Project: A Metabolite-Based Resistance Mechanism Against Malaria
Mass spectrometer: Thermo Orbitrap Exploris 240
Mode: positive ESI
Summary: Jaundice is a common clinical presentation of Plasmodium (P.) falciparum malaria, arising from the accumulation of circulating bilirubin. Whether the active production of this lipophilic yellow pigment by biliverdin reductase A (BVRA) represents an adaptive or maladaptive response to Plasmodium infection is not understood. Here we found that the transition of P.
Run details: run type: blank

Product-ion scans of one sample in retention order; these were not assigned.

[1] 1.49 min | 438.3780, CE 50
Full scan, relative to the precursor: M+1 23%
<pre>
- 89.060/999
- 51.864/573
- 133.087/565
- 205.679/548
- 186.014/474
- 154.637/471
- 248.382/469
- 201.679/456
</pre>

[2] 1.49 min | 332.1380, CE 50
<pre>
- 91.054/999
- 58.065/389
- 240.268/253
- 177.068/12
</pre>

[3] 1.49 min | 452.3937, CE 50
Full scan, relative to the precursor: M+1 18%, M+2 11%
<pre>
- 155.070/999
- 89.060/783
- 141.629/774
- 299.240/759
- 58.125/755
- 94.696/720
- 228.436/676
- 108.526/641
- 84.709/634
- 118.538/629
</pre>

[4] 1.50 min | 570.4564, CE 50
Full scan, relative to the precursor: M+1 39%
<pre>
- 89.060/999
- 128.881/600
- 299.808/591
- 133.086/554
- 144.096/529
- 159.056/527
- 69.038/505
</pre>

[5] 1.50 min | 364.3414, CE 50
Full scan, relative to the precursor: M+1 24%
<pre>
- 187.542/999
- 61.935/894
- 52.648/848
- 132.778/821
- 85.760/817
- 177.355/768
- 74.927/738
</pre>

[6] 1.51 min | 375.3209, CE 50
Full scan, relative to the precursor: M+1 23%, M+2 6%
<pre>
- 61.879/999
- 63.624/913
- 60.827/908
- 60.823/863
- 75.389/862
- 118.046/842
</pre>

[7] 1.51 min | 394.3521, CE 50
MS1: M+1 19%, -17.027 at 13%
<pre>
- 394.348/999
- 323.256/948
- 134.097/484
- 71.595/384
</pre>

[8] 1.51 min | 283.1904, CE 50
<pre>
- 89.060/999
- 133.086/280
- 130.742/201
- 92.814/196
- 94.949/179
- 134.611/175
</pre>

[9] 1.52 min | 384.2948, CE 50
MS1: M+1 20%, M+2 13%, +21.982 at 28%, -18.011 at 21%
<pre>
- 59.049/999
- 83.956/638
- 124.068/615
- 73.933/609
</pre>

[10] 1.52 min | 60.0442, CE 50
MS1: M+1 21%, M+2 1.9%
<pre>
- 60.044/999
- 43.018/296
- 42.034/13
</pre>

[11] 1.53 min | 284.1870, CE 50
<pre>
- 133.289/999
- 161.805/998
- 62.802/977
- 74.574/942
- 105.758/941
</pre>

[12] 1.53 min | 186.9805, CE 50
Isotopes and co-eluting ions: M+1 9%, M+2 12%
<pre>
- 103.457/999
- 119.976/995
- 47.300/955
- 42.278/925
- 138.070/892
- 57.070/879
</pre>

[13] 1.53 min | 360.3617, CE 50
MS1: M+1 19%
<pre>
- 91.054/999
- 360.365/642
- 58.065/404
- 147.085/188
</pre>

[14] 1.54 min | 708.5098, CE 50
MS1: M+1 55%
<pre>
- 495.266/999
- 327.077/883
- 551.326/828
- 439.202/761
- 383.141/672
- 607.392/374
- 251.045/143
- 663.455/128
- 327.121/87
- 435.154/57
- 192.022/56
</pre>

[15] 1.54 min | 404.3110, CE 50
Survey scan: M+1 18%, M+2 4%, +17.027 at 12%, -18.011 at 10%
<pre>
- 216.821/999
- 153.355/932
- 78.477/796
- 60.938/792
- 148.089/790
- 230.393/756
</pre>

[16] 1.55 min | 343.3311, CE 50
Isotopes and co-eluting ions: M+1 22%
<pre>
- 147.243/999
- 272.156/910
- 86.738/851
- 51.497/823
- 76.100/800
</pre>

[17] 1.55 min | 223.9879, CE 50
<pre>
- 86.911/999
- 93.514/924
- 109.238/858
- 114.406/835
- 86.629/795
</pre>

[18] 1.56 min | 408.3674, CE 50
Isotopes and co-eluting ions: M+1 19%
<pre>
- 293.511/999
- 76.924/986
- 203.749/898
- 258.556/891
- 52.419/820
</pre>

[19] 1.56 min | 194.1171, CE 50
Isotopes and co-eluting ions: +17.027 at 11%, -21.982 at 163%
<pre>
- 135.044/999
- 194.119/793
- 58.065/347
- 120.988/274
</pre>

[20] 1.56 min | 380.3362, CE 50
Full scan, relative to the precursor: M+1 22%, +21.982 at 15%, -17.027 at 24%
<pre>
- 89.060/999
- 273.269/766
- 167.077/754
- 311.736/687
</pre>

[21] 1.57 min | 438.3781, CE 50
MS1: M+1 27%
<pre>
- 89.060/999
- 102.401/455
- 225.770/443
- 153.440/417
- 100.095/396
</pre>

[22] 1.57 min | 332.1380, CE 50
<pre>
- 91.054/999
- 58.065/391
- 240.268/261
</pre>

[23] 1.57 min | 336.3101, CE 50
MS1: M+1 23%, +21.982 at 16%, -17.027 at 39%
<pre>
- 51.881/999
- 60.553/988
- 64.166/934
- 311.586/923
- 68.923/859
- 63.163/822
</pre>

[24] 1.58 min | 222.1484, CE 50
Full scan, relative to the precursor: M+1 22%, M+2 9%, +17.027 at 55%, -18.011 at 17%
<pre>
- 222.148/999
- 213.229/767
- 127.224/739
- 91.646/734
- 72.631/707
- 129.243/706
- 63.952/679
</pre>

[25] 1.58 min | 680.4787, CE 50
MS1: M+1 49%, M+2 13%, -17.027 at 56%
<pre>
- 95.508/999
- 148.650/962
- 76.455/911
- 148.868/908
- 75.638/872
</pre>

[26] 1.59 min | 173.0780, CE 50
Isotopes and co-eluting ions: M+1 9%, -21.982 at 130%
<pre>
- 173.107/999
- 173.079/639
</pre>

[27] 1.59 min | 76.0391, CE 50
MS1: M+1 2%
<pre>
- 76.039/999
- 47.978/175
- 54.782/151
- 45.235/137
</pre>

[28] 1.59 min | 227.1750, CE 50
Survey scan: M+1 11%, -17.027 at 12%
<pre>
- 94.058/999
- 199.327/979
- 103.431/902
- 174.031/879
- 70.708/867
</pre>

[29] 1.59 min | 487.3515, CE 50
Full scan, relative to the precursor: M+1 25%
<pre>
- 346.331/999
- 66.097/481
- 94.992/425
- 150.837/347
</pre>

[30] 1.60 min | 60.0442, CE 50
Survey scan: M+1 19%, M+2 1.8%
<pre>
- 60.044/999
- 43.018/311
- 42.034/10
</pre>
